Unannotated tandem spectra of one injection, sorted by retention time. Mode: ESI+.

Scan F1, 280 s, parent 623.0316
(269.9246 | 37)
(289.9314 | 48)
(331.9445 | 95)
(351.9502 | 62)
(393.9634 | 184)
(413.9705 | 105)
(415.9661 | 110)
(455.9821 | 153)
(457.9805 | 49)
(475.9904 | 179)
(477.9857 | 321)
(478.9851 | 38)
(540.0038 | 832)
(541.0073 | 98)
(558.0148 | 266)
(623.0310 | 999)

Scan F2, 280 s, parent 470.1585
(123.9963 | 25)
(152.0287 | 32)
(153.0372 | 154)
(166.0480 | 103)
(206.0835 | 25)
(336.1438 | 38)
(338.1414 | 23)
(342.2141 | 47)
(372.1231 | 24)
(374.1193 | 43)
(378.1935 | 819)
(379.1970 | 237)
(380.1934 | 265)
(381.1946 | 75)
(396.2100 | 29)
(402.2884 | 59)
(408.2200 | 21)
(414.1720 | 999)
(415.1746 | 180)
(416.1692 | 714)
(417.1725 | 207)
(418.1677 | 127)
(419.1736 | 26)
(432.1824 | 350)
(433.1889 | 135)
(434.1819 | 233)
(435.1853 | 92)
(436.1778 | 68)
(438.2713 | 197)
(450.1513 | 55)
(452.1461 | 54)
(468.1620 | 85)
(468.4254 | 24)
(470.1576 | 54)

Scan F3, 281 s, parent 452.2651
(88.0449 | 75)
(102.0624 | 67)
(120.0753 | 268)
(348.2816 | 125)
(349.2836 | 22)
(362.2959 | 26)
(384.2591 | 999)
(385.2630 | 244)
(386.2576 | 271)
(387.2626 | 37)
(398.2760 | 303)
(399.2812 | 72)
(400.2714 | 105)
(416.2850 | 117)
(417.2900 | 22)
(418.2848 | 45)
(420.2374 | 452)
(421.2417 | 134)
(422.2352 | 322)
(423.2402 | 44)
(424.2308 | 26)
(434.2521 | 166)
(435.2586 | 30)
(436.2514 | 102)
(452.2654 | 96)

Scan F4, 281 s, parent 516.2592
(362.2975 | 999)
(363.3006 | 229)
(364.3045 | 24)
(398.2759 | 942)
(399.2796 | 226)
(400.2737 | 265)
(401.2767 | 41)
(434.2545 | 33)
(436.2505 | 22)
(444.3033 | 440)
(445.3070 | 104)
(480.2813 | 221)
(481.2844 | 59)
(482.2786 | 70)

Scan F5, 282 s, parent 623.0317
(289.9310 | 42)
(331.9445 | 67)
(351.9518 | 58)
(393.9639 | 146)
(413.9718 | 85)
(415.9656 | 105)
(455.9825 | 115)
(457.9781 | 35)
(475.9904 | 150)
(477.9860 | 265)
(540.0038 | 709)
(541.0068 | 86)
(558.0151 | 230)
(623.0315 | 999)

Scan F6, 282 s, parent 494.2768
(102.0625 | 60)
(130.0606 | 22)
(144.0780 | 44)
(162.0906 | 179)
(362.2974 | 506)
(363.3009 | 116)
(390.2935 | 201)
(391.2975 | 49)
(398.2756 | 999)
(399.2790 | 241)
(400.2737 | 307)
(401.2754 | 49)
(426.2716 | 420)
(427.2743 | 98)
(428.2691 | 123)
(434.2534 | 234)
(435.2565 | 60)
(436.2510 | 159)
(437.2543 | 21)
(458.2978 | 50)
(462.2485 | 96)
(463.2522 | 23)
(464.2462 | 67)
(494.2758 | 58)

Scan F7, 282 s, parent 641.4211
(93.0407 | 89)
(109.0734 | 234)
(119.0592 | 119)
(133.0746 | 66)
(143.0625 | 62)
(145.0765 | 62)
(147.0579 | 124)
(149.0730 | 182)
(157.0796 | 94)
(159.0579 | 65)
(159.0941 | 74)
(173.1119 | 121)
(183.0964 | 95)
(195.0978 | 89)
(207.0991 | 77)
(215.1277 | 158)
(221.1175 | 74)
(263.1302 | 73)
(275.1505 | 89)
(362.2977 | 73)
(399.2798 | 76)
(400.2812 | 65)
(411.2585 | 82)
(492.2121 | 137)
(518.2228 | 120)
(519.2304 | 117)
(550.2593 | 81)
(560.2380 | 78)
(578.2465 | 470)
(579.2559 | 208)
(581.3925 | 80)
(620.2584 | 89)
(638.2690 | 999)
(639.2736 | 497)
(639.4008 | 69)
(639.5090 | 70)

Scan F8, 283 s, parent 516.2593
(362.2974 | 509)
(363.3008 | 123)
(398.2755 | 999)
(399.2791 | 246)
(400.2733 | 285)
(401.2763 | 43)
(434.2533 | 24)
(444.3035 | 176)
(445.3073 | 40)
(480.2810 | 206)
(481.2845 | 49)
(482.2793 | 59)

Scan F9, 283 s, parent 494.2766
(102.0623 | 63)
(144.0783 | 44)
(162.0906 | 148)
(362.2974 | 275)
(363.3003 | 70)
(384.2597 | 22)
(390.2940 | 120)
(391.2965 | 31)
(398.2752 | 999)
(399.2787 | 255)
(400.2737 | 293)
(401.2764 | 43)
(426.2714 | 411)
(427.2751 | 102)
(428.2692 | 117)
(434.2530 | 200)
(435.2558 | 52)
(436.2509 | 136)
(437.2541 | 20)
(458.2976 | 46)
(462.2487 | 79)
(463.2523 | 24)
(464.2465 | 56)
(494.2747 | 41)

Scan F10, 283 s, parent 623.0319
(269.9224 | 35)
(289.9315 | 44)
(331.9443 | 81)
(351.9513 | 60)
(353.9466 | 35)
(393.9637 | 164)
(413.9710 | 107)
(415.9664 | 104)
(455.9828 | 138)
(457.9796 | 42)
(475.9893 | 153)
(477.9852 | 285)
(540.0038 | 789)
(541.0067 | 86)
(558.0159 | 260)
(623.0315 | 999)

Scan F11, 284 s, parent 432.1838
(126.0111 | 29)
(169.0342 | 71)
(170.0411 | 24)
(182.0436 | 73)
(360.2271 | 193)
(361.2307 | 41)
(396.2054 | 999)
(397.2086 | 250)
(398.2028 | 339)
(398.2749 | 27)
(399.2059 | 53)
(432.1832 | 44)

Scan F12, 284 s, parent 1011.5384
(362.2970 | 23)
(398.2757 | 187)
(399.2786 | 49)
(400.2732 | 56)
(434.2539 | 20)
(444.3036 | 160)
(445.3072 | 43)
(480.2813 | 999)
(481.2847 | 276)
(482.2793 | 320)
(483.2825 | 77)
(516.2586 | 374)
(517.2623 | 106)
(518.2563 | 237)
(519.2587 | 55)
(520.2548 | 35)

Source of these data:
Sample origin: Moorena bouillonii
Instrument: impact HD
Study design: Crude extracts of field-collected -cultured Moorena bouillonii and related Lyngbya cyanobacteria from many tropical sites were profiled by LC-MS/MS for molecular networking. Samples include QC and analysis blanks; sites include shrimp-associated and non-associated collections.
Latitude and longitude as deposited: 15.16 N, 145.76 E
Setting: Saipan
Extract: dichloromethane-methanol (2:1)
Shrimp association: shrimp
Material: cyanobacterial biomass
Project: Moorena bouillonii extracts
